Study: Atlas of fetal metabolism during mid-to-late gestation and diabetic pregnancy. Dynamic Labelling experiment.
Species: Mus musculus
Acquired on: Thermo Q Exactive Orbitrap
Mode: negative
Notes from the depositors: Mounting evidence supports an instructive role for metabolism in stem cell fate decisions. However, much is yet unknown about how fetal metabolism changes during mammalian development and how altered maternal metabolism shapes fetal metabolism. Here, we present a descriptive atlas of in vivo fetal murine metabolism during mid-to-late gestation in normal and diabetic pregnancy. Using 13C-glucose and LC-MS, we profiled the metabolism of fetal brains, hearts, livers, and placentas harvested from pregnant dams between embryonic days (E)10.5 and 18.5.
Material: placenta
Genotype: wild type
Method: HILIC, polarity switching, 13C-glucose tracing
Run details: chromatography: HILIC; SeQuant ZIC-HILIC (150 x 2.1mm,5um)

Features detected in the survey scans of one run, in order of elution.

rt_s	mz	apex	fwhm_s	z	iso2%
651	854.127	2.4e4	33	-	-
651	216.018	2.3e4	16	-	-
651	189.039	2.2e4	23	-	-
651	527.969	2.1e4	49	-	-
651	840.059	2.1e4	16	-	-
651	103.039	2.0e4	110	-	-
651	125.899	1.9e4	76	-	-
651	83.012	1.7e4	60	-	-
651	220.504	1.7e4	13	-	-
651	224.082	1.6e4	70	-	-
651	177.091	1.2e4	60	-	-
654	301.530	1.8e5	16	2	-
654	648.032	1.3e5	19	1	-
654	366.025	8.5e4	16	-	-
654	610.088	5.9e4	19	-	-
654	724.027	5.5e4	16	-	-
654	746.009	4.0e4	16	-	-
654	708.042	3.0e4	13	-	-
654	815.156	2.7e4	13	-	-
654	837.137	2.6e4	13	-	-
654	774.198	2.2e4	26	-	-
654	664.006	2.2e4	13	-	-
654	241.216	1.9e4	277	-	-
654	354.060	1.7e4	13	-	-
654	213.077	1.6e4	373	-	-
654	338.004	1.5e4	23	-	-
654	190.980	1.5e4	16	-	-
654	163.060	1.4e4	216	-	-
654	117.054	1.1e4	16	-	-
657	264.951	1.7e5	33	-	-
657	131.081	1.6e5	23	-	-
657	175.024	1.6e5	16	-	-
657	157.013	8.7e4	13	-	-
657	642.023	3.3e4	13	-	-
657	670.013	3.1e4	13	-	-
657	388.007	2.8e4	16	-	-
657	241.011	2.1e4	16	-	-
657	599.096	1.9e4	16	-	-
657	795.177	1.5e4	20	-	-
657	114.935	1.4e4	247	-	-
